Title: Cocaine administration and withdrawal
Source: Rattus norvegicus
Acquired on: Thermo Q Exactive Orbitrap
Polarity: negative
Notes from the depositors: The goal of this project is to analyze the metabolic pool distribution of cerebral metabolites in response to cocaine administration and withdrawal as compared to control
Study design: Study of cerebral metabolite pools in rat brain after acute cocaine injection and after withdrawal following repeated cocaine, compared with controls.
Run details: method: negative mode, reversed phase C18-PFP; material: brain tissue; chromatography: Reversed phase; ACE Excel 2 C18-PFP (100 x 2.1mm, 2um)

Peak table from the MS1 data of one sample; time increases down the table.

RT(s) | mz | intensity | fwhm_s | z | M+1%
349 | 277.3 | 2.1e6 | 2 | 1 | 18
349 | 394.7 | 9.5e5 | 2 | 1 | 19
349 | 365.2 | 7.7e5 | 2 | 1 | 22
349 | 259.3 | 6.1e5 | 2 | 1 | 20
349 | 350.2 | 1.8e5 | 2 | - | -
349 | 291.3 | 1.7e5 | 2 | 1 | 22
349 | 393.7 | 8.2e4 | 2 | - | -
349 | 273.3 | 7.0e4 | 2 | 1 | 21
349 | 392.6 | 5.4e4 | 3 | - | -
349 | 350.9 | 7.4e5 | 2 | 1 | 17
349 | 253.3 | 1.7e5 | 3 | 1 | 17
349 | 382.9 | 1.5e5 | 2 | 1 | 26
349 | 368.9 | 7.2e4 | 2 | - | -
350 | 872.7 | 1.3e5 | 5 | - | -
352 | 400.6 | 7.0e4 | 3 | - | -
352 | 861.5 | 6.3e4 | 8 | - | -
352 | 622.7 | 5.4e4 | 2 | 1 | 35
352 | 311.4 | 5.5e6 | 2 | 1 | 23
352 | 356.9 | 1.1e5 | 2 | 1 | 25
353 | 326.9 | 4.4e5 | 2 | 1 | 22
353 | 886.5 | 7.6e4 | 7 | - | -
353 | 638.9 | 6.8e4 | 2 | 1 | 35
353 | 877.3 | 6.4e4 | 14 | - | -
353 | 253.2 | 1.8e6 | 2 | 1 | 18
353 | 370.8 | 5.3e5 | 2 | 1 | 22
353 | 326.3 | 1.4e5 | 2 | - | -
354 | 370.1 | 2.1e5 | 2 | - | -
354 | 596.0 | 2.0e5 | 2 | 1 | 28
354 | 582.1 | 1.8e5 | 2 | 1 | 28
355 | 415.2 | 4.7e5 | 2 | 1 | 29
355 | 556.1 | 1.8e5 | 2 | 1 | 30
355 | 570.1 | 1.7e5 | 2 | 1 | 29
355 | 337.3 | 1.0e5 | 3 | 1 | 25
355 | 309.3 | 9.0e4 | 2 | 1 | 20
355 | 433.1 | 8.5e4 | 2 | 1 | 29
356 | 401.1 | 6.6e4 | 2 | 1 | 23
356 | 444.7 | 5.8e4 | 2 | - | -
356 | 480.4 | 3.4e5 | 2 | 1 | 33
356 | 279.3 | 2.7e5 | 2 | 1 | 24
356 | 396.8 | 1.3e5 | 2 | - | -
356 | 352.9 | 1.1e5 | 2 | - | -
357 | 420.9 | 1.0e6 | 3 | 1 | 22
357 | 419.4 | 1.2e5 | 3 | - | -
357 | 367.5 | 1.0e5 | 4 | - | -
357 | 659.6 | 9.2e4 | 9 | - | -
357 | 375.5 | 6.3e4 | 2 | - | -
358 | 391.2 | 3.6e6 | 2 | 1 | 27
358 | 303.3 | 2.9e6 | 2 | 1 | 22
358 | 285.3 | 2.3e6 | 2 | 1 | 20
358 | 377.1 | 8.2e5 | 2 | 1 | 25
358 | 408.9 | 5.8e5 | 3 | 1 | 22
358 | 317.2 | 5.1e5 | 2 | 1 | 20
358 | 299.3 | 1.8e5 | 2 | 1 | 22
358 | 91.0 | 7.4e4 | 3 | - | -
358 | 394.7 | 6.9e4 | 3 | - | -
358 | 418.5 | 5.5e4 | 4 | - | -
358 | 409.1 | 3.8e5 | 3 | 1 | 34
358 | 376.5 | 2.3e5 | 3 | - | -
358 | 408.4 | 1.5e5 | 2 | - | -
358 | 754.8 | 9.3e4 | 2 | - | -
359 | 965.6 | 8.2e4 | 4 | 1 | 18
359 | 660.6 | 7.7e4 | 10 | 1 | 41
359 | 965.1 | 7.3e4 | 6 | 1 | 77
359 | 417.3 | 7.5e4 | 3 | - | -
359 | 665.2 | 6.2e4 | 5 | - | -
360 | 596.0 | 1.2e6 | 2 | 1 | 30
360 | 582.1 | 8.2e5 | 3 | 1 | 33
360 | 355.3 | 1.6e5 | 3 | 1 | 21
360 | 886.5 | 1.1e5 | 8 | - | -
360 | 566.3 | 1.1e5 | 2 | 1 | 39
360 | 435.3 | 1.0e5 | 2 | 1 | 46
360 | 665.9 | 7.1e4 | 4 | 1 | 30
360 | 595.4 | 1.8e5 | 3 | - | -
360 | 649.7 | 6.6e4 | 13 | 1 | 31
360 | 692.4 | 5.5e4 | 12 | - | -
361 | 279.3 | 3.6e6 | 3 | 1 | 18
361 | 396.8 | 1.5e6 | 3 | 1 | 20
361 | 352.9 | 1.1e6 | 3 | 1 | 25
361 | 352.2 | 2.5e5 | 3 | - | -
361 | 395.5 | 1.3e5 | 3 | - | -
362 | 847.5 | 7.1e4 | 2 | - | -
363 | 831.6 | 5.6e4 | 34 | - | -
363 | 446.6 | 2.2e5 | 3 | - | -
363 | 325.4 | 1.8e5 | 3 | 1 | 32
364 | 417.3 | 9.6e5 | 3 | 1 | 27
364 | 329.3 | 2.9e5 | 3 | - | -
364 | 445.5 | 1.8e5 | 14 | - | -
364 | 888.2 | 1.5e5 | 30 | 1 | 60
364 | 435.2 | 7.2e4 | 3 | 1 | 37
364 | 311.3 | 7.0e4 | 3 | 1 | 35
364 | 343.3 | 6.5e4 | 3 | - | -
364 | 759.6 | 5.3e4 | 24 | - | -
364 | 447.5 | 7.0e4 | 3 | 1 | 17
365 | 267.3 | 1.1e5 | 3 | 1 | 21
366 | 862.3 | 9.0e4 | 13 | - | -
367 | 887.2 | 2.0e5 | 31 | - | -
367 | 978.7 | 5.6e4 | 14 | - | -
368 | 409.4 | 1.5e5 | 4 | - | -
368 | 861.5 | 6.2e4 | 7 | - | -
369 | 422.2 | 6.7e4 | 3 | - | -
369 | 422.9 | 1.6e5 | 3 | 1 | 24
369 | 379.0 | 1.3e5 | 2 | 1 | 16
369 | 925.2 | 1.1e5 | 3 | 1 | 39
369 | 393.3 | 1.0e5 | 3 | 1 | 26
370 | 305.3 | 2.7e5 | 3 | 1 | 26
370 | 873.3 | 4.3e5 | 16 | - | -
370 | 615.5 | 1.2e5 | 3 | 1 | 47
370 | 902.3 | 7.1e4 | 29 | - | -
370 | 378.3 | 5.7e4 | 3 | - | -
371 | 895.0 | 7.2e4 | 12 | - | -
371 | 875.3 | 1.8e5 | 30 | - | -
371 | 863.4 | 9.6e4 | 5 | 1 | 26
371 | 810.6 | 5.4e4 | 6 | - | -
373 | 874.3 | 2.5e5 | 30 | - | -
373 | 886.7 | 1.0e5 | 3 | - | -
373 | 281.3 | 4.5e5 | 3 | 1 | 19
373 | 354.9 | 1.4e5 | 3 | 1 | 17
373 | 398.8 | 2.0e5 | 2 | 1 | 24
373 | 255.3 | 1.3e5 | 3 | 1 | 23
373 | 872.7 | 8.7e4 | 8 | - | -
